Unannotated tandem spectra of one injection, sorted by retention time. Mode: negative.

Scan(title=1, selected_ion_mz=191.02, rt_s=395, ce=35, ms2=[
    (110.88, 100),
    (111.94, 5),
    (172.99, 22)
])

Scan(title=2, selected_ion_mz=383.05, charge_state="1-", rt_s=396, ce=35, ms2=[
    (190.95, 100)
])

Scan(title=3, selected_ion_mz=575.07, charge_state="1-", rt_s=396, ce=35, ms2=[
    (191.02, 100),
    (268.05, 24),
    (381.96, 19),
    (382.96, 36),
    (439.98, 21),
    (452.43, 18),
    (470.00, 74),
    (474.97, 61),
    (475.58, 18),
    (476.21, 20),
    (501.03, 24),
    (512.12, 30),
    (513.09, 23),
    (529.06, 21),
    (530.35, 60),
    (542.13, 14),
    (555.75, 55),
    (556.74, 27)
])

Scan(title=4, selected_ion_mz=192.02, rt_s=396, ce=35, ms2=[
    (110.89, 100),
    (112.00, 6),
    (172.82, 24)
])

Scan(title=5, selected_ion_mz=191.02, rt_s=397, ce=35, ms2=[
    (110.87, 100),
    (111.93, 4),
    (173.00, 25)
])

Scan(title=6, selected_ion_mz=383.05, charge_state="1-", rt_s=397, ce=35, ms2=[
    (190.95, 100)
])

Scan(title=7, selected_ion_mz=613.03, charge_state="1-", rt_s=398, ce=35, ms2=[
    (420.83, 100),
    (421.77, 4)
])

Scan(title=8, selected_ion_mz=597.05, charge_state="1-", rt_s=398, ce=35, ms2=[
    (404.90, 100)
])

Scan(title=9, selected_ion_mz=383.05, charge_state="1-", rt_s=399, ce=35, ms2=[
    (190.91, 100)
])

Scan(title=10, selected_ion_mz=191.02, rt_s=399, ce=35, ms2=[
    (110.93, 100),
    (111.98, 5),
    (172.89, 27)
])

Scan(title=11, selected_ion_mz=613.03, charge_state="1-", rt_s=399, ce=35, ms2=[
    (420.93, 100)
])

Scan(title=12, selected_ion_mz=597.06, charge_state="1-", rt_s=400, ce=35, ms2=[
    (404.86, 100)
])

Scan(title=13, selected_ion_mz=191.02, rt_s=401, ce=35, ms2=[
    (110.85, 100),
    (111.93, 6),
    (172.95, 28)
])

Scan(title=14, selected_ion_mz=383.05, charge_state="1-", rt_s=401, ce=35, ms2=[
    (190.97, 100)
])

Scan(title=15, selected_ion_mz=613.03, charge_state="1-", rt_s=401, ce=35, ms2=[
    (420.84, 100)
])

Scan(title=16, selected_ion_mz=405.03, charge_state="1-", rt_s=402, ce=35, ms2=[
    (190.93, 100),
    (192.01, 5),
    (386.90, 13)
])

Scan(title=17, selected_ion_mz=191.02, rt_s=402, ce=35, ms2=[
    (110.92, 100),
    (111.99, 6),
    (172.95, 25)
])

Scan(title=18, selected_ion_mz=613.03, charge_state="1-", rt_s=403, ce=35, ms2=[
    (420.82, 100)
])

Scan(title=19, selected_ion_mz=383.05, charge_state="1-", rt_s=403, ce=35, ms2=[
    (190.98, 100),
    (363.13, 4)
])

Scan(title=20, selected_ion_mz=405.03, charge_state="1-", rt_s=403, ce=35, ms2=[
    (190.91, 100),
    (192.02, 5),
    (386.85, 13)
])

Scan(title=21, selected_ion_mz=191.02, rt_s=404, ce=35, ms2=[
    (110.89, 100),
    (112.00, 5),
    (172.88, 31)
])

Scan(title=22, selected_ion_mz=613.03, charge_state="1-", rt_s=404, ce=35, ms2=[
    (420.84, 100)
])

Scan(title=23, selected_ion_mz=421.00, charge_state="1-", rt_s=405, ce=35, ms2=[
    (190.95, 100),
    (191.96, 4),
    (316.78, 5),
    (402.80, 9)
])

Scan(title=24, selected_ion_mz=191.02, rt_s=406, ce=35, ms2=[
    (110.86, 100),
    (111.87, 5),
    (172.87, 29)
])

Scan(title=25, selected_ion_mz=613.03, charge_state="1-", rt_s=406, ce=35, ms2=[
    (420.87, 100)
])

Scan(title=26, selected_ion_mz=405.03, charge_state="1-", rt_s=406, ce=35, ms2=[
    (190.94, 100),
    (191.90, 6),
    (386.85, 14)
])

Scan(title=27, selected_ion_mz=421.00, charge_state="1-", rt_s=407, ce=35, ms2=[
    (190.91, 100),
    (316.83, 4),
    (402.87, 11)
])

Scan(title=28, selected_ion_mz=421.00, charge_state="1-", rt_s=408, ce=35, ms2=[
    (190.97, 100),
    (191.99, 4),
    (316.77, 5),
    (402.87, 13)
])

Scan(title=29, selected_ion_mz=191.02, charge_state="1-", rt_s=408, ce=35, ms2=[
    (110.97, 100),
    (111.87, 4),
    (172.87, 29)
])

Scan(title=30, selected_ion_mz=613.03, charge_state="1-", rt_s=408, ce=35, ms2=[
    (420.85, 100),
    (421.92, 7)
])

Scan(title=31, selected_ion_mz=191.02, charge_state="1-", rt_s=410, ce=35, ms2=[
    (110.93, 100),
    (112.00, 5),
    (172.92, 30)
])

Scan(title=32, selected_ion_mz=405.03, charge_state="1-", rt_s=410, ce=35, ms2=[
    (172.86, 3),
    (190.93, 100),
    (192.00, 6),
    (386.91, 13)
])

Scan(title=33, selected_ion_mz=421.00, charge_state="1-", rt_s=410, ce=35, ms2=[
    (190.96, 100),
    (191.93, 3),
    (316.75, 5),
    (402.81, 11)
])

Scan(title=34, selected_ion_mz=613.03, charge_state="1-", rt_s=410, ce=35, ms2=[
    (420.89, 100),
    (421.90, 7)
])

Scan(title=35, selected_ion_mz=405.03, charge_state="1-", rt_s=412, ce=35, ms2=[
    (190.95, 100),
    (191.91, 6),
    (386.89, 15)
])

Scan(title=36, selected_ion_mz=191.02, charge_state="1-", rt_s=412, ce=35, ms2=[
    (110.91, 100),
    (111.96, 5),
    (172.91, 29)
])

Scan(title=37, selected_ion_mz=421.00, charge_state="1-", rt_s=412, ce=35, ms2=[
    (190.93, 100),
    (316.97, 5),
    (402.81, 11)
])

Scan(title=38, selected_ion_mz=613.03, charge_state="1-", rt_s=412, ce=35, ms2=[
    (420.89, 100),
    (422.00, 6)
])

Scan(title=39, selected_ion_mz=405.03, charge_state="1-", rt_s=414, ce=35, ms2=[
    (190.96, 100),
    (191.96, 6),
    (386.86, 12)
])

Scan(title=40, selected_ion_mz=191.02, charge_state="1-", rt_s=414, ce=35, ms2=[
    (110.88, 100),
    (112.00, 5),
    (172.85, 32)
])

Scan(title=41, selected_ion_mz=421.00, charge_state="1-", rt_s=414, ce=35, ms2=[
    (190.90, 100),
    (316.95, 5),
    (402.86, 11)
])

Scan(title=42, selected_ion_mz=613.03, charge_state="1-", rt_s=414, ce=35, ms2=[
    (420.85, 100),
    (421.83, 7)
])

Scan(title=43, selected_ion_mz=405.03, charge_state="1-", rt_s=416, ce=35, ms2=[
    (173.01, 3),
    (190.98, 100),
    (192.05, 6),
    (386.84, 14)
])

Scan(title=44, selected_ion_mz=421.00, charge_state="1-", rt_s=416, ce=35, ms2=[
    (190.95, 100),
    (316.89, 6),
    (402.77, 11)
])

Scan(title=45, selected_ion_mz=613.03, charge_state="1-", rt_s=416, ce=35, ms2=[
    (420.86, 100),
    (421.96, 8)
])

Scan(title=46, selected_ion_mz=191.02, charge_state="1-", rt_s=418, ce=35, ms2=[
    (110.93, 100),
    (111.99, 6),
    (172.89, 33)
])

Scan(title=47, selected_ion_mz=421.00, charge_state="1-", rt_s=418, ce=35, ms2=[
    (190.98, 100),
    (316.88, 5),
    (402.80, 11)
])

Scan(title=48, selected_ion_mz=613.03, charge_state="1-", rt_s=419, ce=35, ms2=[
    (420.38, 8),
    (421.00, 100),
    (422.04, 6),
    (477.86, 3),
    (478.85, 4),
    (479.78, 4)
])

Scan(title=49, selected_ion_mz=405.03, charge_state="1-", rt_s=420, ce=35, ms2=[
    (172.99, 3),
    (190.88, 100),
    (191.99, 7),
    (386.91, 12)
])

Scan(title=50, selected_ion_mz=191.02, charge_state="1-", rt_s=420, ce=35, ms2=[
    (110.91, 100),
    (112.00, 5),
    (172.89, 33),
    (173.99, 3)
])

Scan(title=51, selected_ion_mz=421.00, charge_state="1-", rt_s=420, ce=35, ms2=[
    (190.90, 100),
    (191.98, 4),
    (317.00, 7),
    (402.90, 15)
])

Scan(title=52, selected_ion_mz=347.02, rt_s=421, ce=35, ms2=[
    (111.01, 5),
    (133.00, 4),
    (190.94, 100),
    (191.89, 6),
    (207.04, 8),
    (301.92, 4),
    (303.95, 8),
    (329.00, 13)
])

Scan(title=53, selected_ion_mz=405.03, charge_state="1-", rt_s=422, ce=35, ms2=[
    (190.92, 100),
    (192.01, 5),
    (386.98, 12)
])

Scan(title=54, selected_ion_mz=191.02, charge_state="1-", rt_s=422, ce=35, ms2=[
    (110.90, 100),
    (111.98, 6),
    (172.95, 31)
])

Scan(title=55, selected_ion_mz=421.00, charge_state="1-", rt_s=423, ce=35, ms2=[
    (190.90, 100),
    (191.98, 5),
    (316.85, 8),
    (402.91, 17)
])

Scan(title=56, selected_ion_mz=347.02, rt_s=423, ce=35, ms2=[
    (110.94, 6),
    (133.00, 4),
    (190.94, 100),
    (191.94, 6),
    (206.93, 8),
    (304.02, 8),
    (328.91, 12)
])

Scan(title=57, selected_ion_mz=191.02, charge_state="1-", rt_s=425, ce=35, ms2=[
    (110.96, 100),
    (111.92, 6),
    (172.89, 31)
])

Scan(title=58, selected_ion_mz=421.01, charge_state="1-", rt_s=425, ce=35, ms2=[
    (190.97, 100),
    (192.03, 6),
    (317.00, 5),
    (402.83, 17),
    (403.85, 4)
])

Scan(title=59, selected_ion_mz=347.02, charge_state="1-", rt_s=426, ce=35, ms2=[
    (111.01, 5),
    (132.91, 5),
    (190.98, 100),
    (191.93, 5),
    (206.97, 14),
    (302.03, 4),
    (304.03, 15),
    (328.92, 14)
])

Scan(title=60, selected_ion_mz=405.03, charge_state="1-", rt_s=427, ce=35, ms2=[
    (190.98, 100),
    (192.07, 7),
    (386.86, 11)
])

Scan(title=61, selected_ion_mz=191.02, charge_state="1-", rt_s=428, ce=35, ms2=[
    (110.94, 100),
    (112.02, 6),
    (172.86, 39)
])

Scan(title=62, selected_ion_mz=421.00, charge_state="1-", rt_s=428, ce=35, ms2=[
    (190.92, 100),
    (192.01, 6),
    (316.96, 6),
    (402.79, 19),
    (404.08, 3)
])

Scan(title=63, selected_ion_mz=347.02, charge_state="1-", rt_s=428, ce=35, ms2=[
    (110.93, 5),
    (133.04, 5),
    (172.92, 4),
    (190.91, 100),
    (192.06, 6),
    (206.96, 14),
    (301.90, 6),
    (304.03, 15),
    (328.90, 12)
])

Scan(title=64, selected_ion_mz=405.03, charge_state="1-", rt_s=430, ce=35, ms2=[
    (172.88, 3),
    (190.94, 100),
    (191.97, 7),
    (359.92, 4),
    (386.88, 15)
])

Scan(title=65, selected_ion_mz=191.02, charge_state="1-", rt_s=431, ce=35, ms2=[
    (110.95, 100),
    (112.02, 5),
    (172.88, 36)
])

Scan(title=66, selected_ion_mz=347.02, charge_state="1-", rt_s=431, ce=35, ms2=[
    (110.98, 6),
    (133.02, 6),
    (190.92, 100),
    (192.00, 5),
    (207.06, 28),
    (301.92, 6),
    (302.99, 3),
    (303.97, 30),
    (328.94, 11)
])

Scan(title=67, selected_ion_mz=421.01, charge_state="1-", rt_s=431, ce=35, ms2=[
    (190.94, 100),
    (192.03, 7),
    (316.84, 7),
    (375.92, 3),
    (402.90, 19),
    (404.05, 6)
])

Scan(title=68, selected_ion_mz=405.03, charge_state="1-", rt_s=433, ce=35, ms2=[
    (172.90, 5),
    (191.03, 100),
    (192.07, 4),
    (359.91, 7),
    (386.87, 15)
])

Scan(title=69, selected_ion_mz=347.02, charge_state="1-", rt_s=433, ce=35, ms2=[
    (110.93, 5),
    (132.92, 6),
    (190.95, 100),
    (191.95, 6),
    (207.06, 27),
    (301.95, 6),
    (303.98, 29),
    (328.90, 11)
])

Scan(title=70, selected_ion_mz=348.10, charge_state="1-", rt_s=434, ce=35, ms2=[
    (111.02, 5),
    (190.91, 100),
    (191.99, 7),
    (206.99, 63),
    (208.14, 3),
    (244.97, 4),
    (286.90, 3),
    (288.97, 7),
    (290.94, 9),
    (303.03, 5),
    (304.03, 71),
    (305.05, 4),
    (328.92, 12),
    (331.00, 7)
])

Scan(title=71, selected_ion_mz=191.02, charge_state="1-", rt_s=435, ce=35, ms2=[
    (110.93, 100),
    (111.87, 5),
    (172.90, 37),
    (174.01, 4)
])

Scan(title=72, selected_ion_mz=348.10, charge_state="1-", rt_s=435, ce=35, ms2=[
    (110.92, 4),
    (190.99, 100),
    (191.97, 7),
    (206.99, 67),
    (245.02, 3),
    (286.93, 4),
    (288.90, 6),
    (290.83, 8),
    (302.89, 3),
    (304.04, 70),
    (305.12, 5),
    (328.78, 9),
    (330.09, 4),
    (330.88, 7)
])

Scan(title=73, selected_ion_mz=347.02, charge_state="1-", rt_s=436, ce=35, ms2=[
    (111.00, 6),
    (133.01, 6),
    (190.98, 100),
    (192.06, 7),
    (207.10, 33),
    (301.91, 5),
    (304.12, 35),
    (329.00, 13)
])

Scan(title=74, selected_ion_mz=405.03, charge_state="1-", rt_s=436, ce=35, ms2=[
    (190.94, 100),
    (191.99, 7),
    (304.06, 4),
    (320.97, 4),
    (358.43, 4),
    (360.02, 6),
    (387.03, 12)
])

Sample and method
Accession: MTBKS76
